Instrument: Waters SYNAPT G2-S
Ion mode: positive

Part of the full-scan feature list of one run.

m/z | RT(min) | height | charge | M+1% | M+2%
815.631 | 9.86 | 2.9e2 | - | - | -
283.175 | 9.86 | 2.8e2 | - | - | -
715.483 | 9.86 | 2.7e2 | - | - | -
517.429 | 9.86 | 2.5e2 | - | - | -
523.335 | 9.86 | 2.4e2 | - | - | -
584.408 | 9.86 | 1.9e2 | - | - | -
507.364 | 9.88 | 6.2e2 | - | - | -
769.593 | 9.88 | 5.8e2 | - | - | -
787.624 | 9.88 | 4.4e2 | - | - | -
627.432 | 9.88 | 3.2e2 | - | - | -
629.504 | 9.88 | 2.9e2 | - | - | -
689.480 | 9.90 | 5.8e2 | - | - | -
820.658 | 9.90 | 4.4e2 | - | - | -
379.194 | 9.91 | 3.5e2 | - | - | -
816.587 | 9.91 | 3.4e2 | - | - | -
830.686 | 9.91 | 3.1e2 | - | - | -
742.618 | 9.91 | 2.5e2 | - | - | -
495.441 | 9.91 | 2.2e2 | - | - | -
548.424 | 9.93 | 1.7e3 | 2 | 75 | -
391.284 | 9.93 | 1.3e3 | - | - | -
794.610 | 9.93 | 8.8e2 | - | - | -
822.759 | 9.93 | 6.2e2 | - | - | -
659.413 | 9.93 | 2.6e2 | - | - | -
585.479 | 9.93 | 2.3e2 | - | - | -
357.212 | 9.95 | 9.1e2 | - | - | -
495.307 | 9.95 | 7.4e2 | - | - | -
217.105 | 9.95 | 5.0e2 | - | - | -
848.776 | 9.95 | 3.9e2 | - | - | -
458.277 | 9.95 | 3.9e2 | - | - | -
777.540 | 9.95 | 3.6e2 | - | - | -
835.238 | 9.95 | 3.5e2 | - | - | -
871.652 | 9.95 | 3.2e2 | - | - | -
354.283 | 9.95 | 3.1e2 | - | - | -
816.708 | 9.95 | 2.5e2 | - | - | -
832.242 | 9.98 | 1.4e3 | 1 | 65 | -
566.390 | 9.98 | 9.3e2 | - | - | -
453.440 | 9.98 | 8.4e2 | - | - | -
539.913 | 9.98 | 8.1e2 | 2 | 81 | -
593.418 | 9.98 | 6.7e2 | - | - | -
836.774 | 9.98 | 6.0e2 | - | - | -
806.723 | 9.98 | 5.0e2 | - | - | -
1078.816 | 9.98 | 4.5e2 | - | - | -
335.125 | 9.98 | 4.0e2 | - | - | -
658.506 | 9.98 | 4.0e2 | - | - | -
642.514 | 9.98 | 3.9e2 | - | - | -
712.607 | 9.98 | 3.8e2 | - | - | -
775.619 | 9.98 | 3.8e2 | - | - | -
883.710 | 9.98 | 3.6e2 | - | - | -
882.690 | 9.98 | 3.5e2 | - | - | -
664.512 | 9.98 | 3.5e2 | - | - | -
509.458 | 9.98 | 3.5e2 | - | - | -
451.172 | 9.98 | 3.3e2 | - | - | -
399.251 | 9.98 | 3.1e2 | - | - | -
796.615 | 9.98 | 3.0e2 | - | - | -
545.459 | 9.98 | 2.9e2 | - | - | -
551.352 | 9.98 | 2.8e2 | - | - | -
845.674 | 9.98 | 2.8e2 | - | - | -
552.505 | 9.98 | 2.6e2 | - | - | -
591.387 | 9.98 | 2.3e2 | - | - | -
747.554 | 9.99 | 9.6e2 | 1 | 64 | -
844.685 | 9.99 | 8.2e2 | - | - | -
803.657 | 9.99 | 7.5e2 | - | - | -
858.704 | 9.99 | 6.9e2 | - | - | -
462.291 | 9.99 | 6.9e2 | - | - | -
964.762 | 9.99 | 5.9e2 | - | - | -
733.548 | 9.99 | 5.3e2 | - | - | -
827.652 | 9.99 | 5.2e2 | - | - | -
724.615 | 9.99 | 5.2e2 | - | - | -
658.526 | 9.99 | 3.8e2 | - | - | -
814.693 | 9.99 | 3.7e2 | - | - | -
802.637 | 9.99 | 3.7e2 | - | - | -
906.679 | 9.99 | 3.6e2 | - | - | -
682.557 | 9.99 | 3.5e2 | - | - | -
917.697 | 9.99 | 3.4e2 | - | - | -
921.706 | 9.99 | 3.1e2 | - | - | -
356.287 | 9.99 | 3.1e2 | - | - | -
865.675 | 9.99 | 3.0e2 | - | - | -
802.697 | 9.99 | 2.9e2 | - | - | -
814.565 | 9.99 | 2.6e2 | - | - | -
869.696 | 10.01 | 8.4e2 | - | - | -
691.492 | 10.01 | 8.2e2 | 1 | 59 | -
717.564 | 10.01 | 6.3e2 | - | - | -
490.427 | 10.01 | 6.3e2 | - | - | -
745.537 | 10.01 | 6.0e2 | - | - | -
733.522 | 10.01 | 5.3e2 | - | - | -
790.633 | 10.01 | 5.3e2 | - | - | -
657.486 | 10.01 | 5.0e2 | - | - | -
855.673 | 10.01 | 5.0e2 | - | - | -
746.544 | 10.01 | 5.0e2 | - | - | -
732.583 | 10.01 | 4.9e2 | - | - | -
816.659 | 10.01 | 4.7e2 | - | - | -
827.701 | 10.01 | 4.7e2 | - | - | -
856.725 | 10.01 | 4.6e2 | - | - | -
689.534 | 10.01 | 4.5e2 | - | - | -
730.571 | 10.01 | 4.2e2 | - | - | -
871.743 | 10.01 | 4.2e2 | - | - | -
484.255 | 10.01 | 4.0e2 | - | - | -
863.637 | 10.01 | 4.0e2 | - | - | -
733.576 | 10.01 | 3.9e2 | - | - | -
792.667 | 10.01 | 3.7e2 | - | - | -
838.656 | 10.01 | 3.7e2 | - | - | -
567.386 | 10.01 | 3.4e2 | - | - | -
842.681 | 10.01 | 3.4e2 | - | - | -
826.699 | 10.01 | 3.0e2 | - | - | -
704.553 | 10.01 | 3.0e2 | - | - | -
687.512 | 10.01 | 2.6e2 | - | - | -
513.383 | 10.01 | 2.5e2 | - | - | -
550.340 | 10.03 | 6.6e2 | - | - | -
621.381 | 10.03 | 5.7e2 | - | - | -
826.623 | 10.03 | 5.5e2 | - | - | -
628.505 | 10.03 | 4.3e2 | - | - | -
776.620 | 10.03 | 4.1e2 | - | - | -
638.393 | 10.03 | 4.1e2 | - | - | -
717.505 | 10.03 | 3.6e2 | - | - | -
899.781 | 10.03 | 3.1e2 | - | - | -
857.707 | 10.04 | 7.0e2 | - | - | -
700.573 | 10.04 | 5.4e2 | - | - | -
280.097 | 10.04 | 5.3e2 | - | - | -
483.220 | 10.04 | 3.7e2 | - | - | -
334.339 | 10.04 | 3.5e2 | - | - | -
312.363 | 10.04 | 3.4e2 | - | - | -
899.767 | 10.04 | 3.2e2 | - | - | -
351.100 | 10.04 | 3.1e2 | - | - | -
305.303 | 10.04 | 3.1e2 | - | - | -
818.638 | 10.04 | 2.7e2 | - | - | -
846.706 | 10.04 | 2.6e2 | - | - | -
747.592 | 10.04 | 2.2e2 | - | - | -
664.453 | 10.04 | 1.8e2 | - | - | -
747.547 | 10.06 | 8.5e2 | - | - | -
768.591 | 10.06 | 7.9e2 | - | - | -
776.539 | 10.06 | 6.6e2 | - | - | -
402.358 | 10.06 | 5.9e2 | - | - | -
908.703 | 10.06 | 4.3e2 | - | - | -
783.602 | 10.06 | 4.1e2 | - | - | -
839.656 | 10.06 | 4.0e2 | - | - | -
874.780 | 10.06 | 3.7e2 | - | - | -
273.167 | 10.06 | 3.3e2 | - | - | -
896.720 | 10.06 | 3.0e2 | - | - | -
879.741 | 10.06 | 2.9e2 | - | - | -
688.521 | 10.06 | 2.4e2 | - | - | -
150.112 | 10.06 | 2.3e2 | - | - | -
621.370 | 10.08 | 1.3e3 | 1 | 45 | -
311.294 | 10.08 | 9.3e2 | - | - | -
834.238 | 10.08 | 7.5e2 | - | - | -
801.636 | 10.08 | 5.6e2 | - | - | -
731.579 | 10.08 | 5.4e2 | - | - | -
864.677 | 10.08 | 5.1e2 | - | - | -
761.601 | 10.08 | 4.5e2 | - | - | -
598.488 | 10.08 | 4.4e2 | - | - | -
832.696 | 10.08 | 4.1e2 | - | - | -
724.605 | 10.08 | 3.7e2 | - | - | -
469.325 | 10.08 | 3.6e2 | - | - | -
785.662 | 10.08 | 3.3e2 | - | - | -
788.622 | 10.08 | 3.0e2 | - | - | -
325.213 | 10.08 | 3.0e2 | - | - | -
735.541 | 10.08 | 2.6e2 | - | - | -
721.532 | 10.08 | 2.5e2 | - | - | -
165.114 | 10.08 | 2.4e2 | - | - | -
517.432 | 10.08 | 2.3e2 | - | - | -
494.355 | 10.10 | 4.1e2 | - | - | -
561.361 | 10.10 | 3.9e2 | - | - | -
759.582 | 10.10 | 3.3e2 | - | - | -
847.652 | 10.10 | 2.9e2 | - | - | -
690.530 | 10.10 | 2.8e2 | - | - | -
407.336 | 10.10 | 2.4e2 | - | - | -
1046.848 | 10.10 | 2.2e2 | - | - | -
705.510 | 10.11 | 7.8e2 | - | - | -
814.590 | 10.11 | 5.6e2 | - | - | -
702.534 | 10.11 | 4.1e2 | - | - | -
814.642 | 10.11 | 3.7e2 | - | - | -
443.256 | 10.11 | 3.7e2 | - | - | -
554.464 | 10.11 | 3.5e2 | - | - | -
496.420 | 10.11 | 3.4e2 | - | - | -
649.483 | 10.11 | 3.3e2 | - | - | -
534.313 | 10.11 | 2.9e2 | - | - | -
775.586 | 10.11 | 2.9e2 | - | - | -
806.604 | 10.11 | 2.8e2 | - | - | -
172.095 | 10.11 | 2.7e2 | - | - | -
895.716 | 10.13 | 5.2e2 | - | - | -
734.538 | 10.13 | 4.3e2 | - | - | -
649.410 | 10.13 | 3.1e2 | - | - | -
677.515 | 10.13 | 3.0e2 | - | - | -
656.498 | 10.13 | 2.9e2 | - | - | -
610.185 | 10.13 | 2.3e2 | - | - | -
527.244 | 10.13 | 2.3e2 | - | - | -
873.773 | 10.13 | 2.2e2 | - | - | -
726.625 | 10.15 | 4.9e2 | - | - | -
512.415 | 10.15 | 4.8e2 | - | - | -
824.757 | 10.15 | 4.6e2 | - | - | -
772.567 | 10.15 | 3.6e2 | - | - | -
700.520 | 10.15 | 3.1e2 | - | - | -
540.382 | 10.15 | 2.9e2 | - | - | -
575.102 | 10.15 | 2.7e2 | - | - | -
511.324 | 10.15 | 2.6e2 | - | - | -
506.187 | 10.15 | 2.6e2 | - | - | -
875.790 | 10.15 | 2.3e2 | - | - | -
569.435 | 10.16 | 5.1e2 | - | - | -
905.686 | 10.16 | 3.4e2 | 1 | 86 | -
796.615 | 10.16 | 2.3e2 | - | - | -
308.208 | 10.16 | 2.1e2 | - | - | -
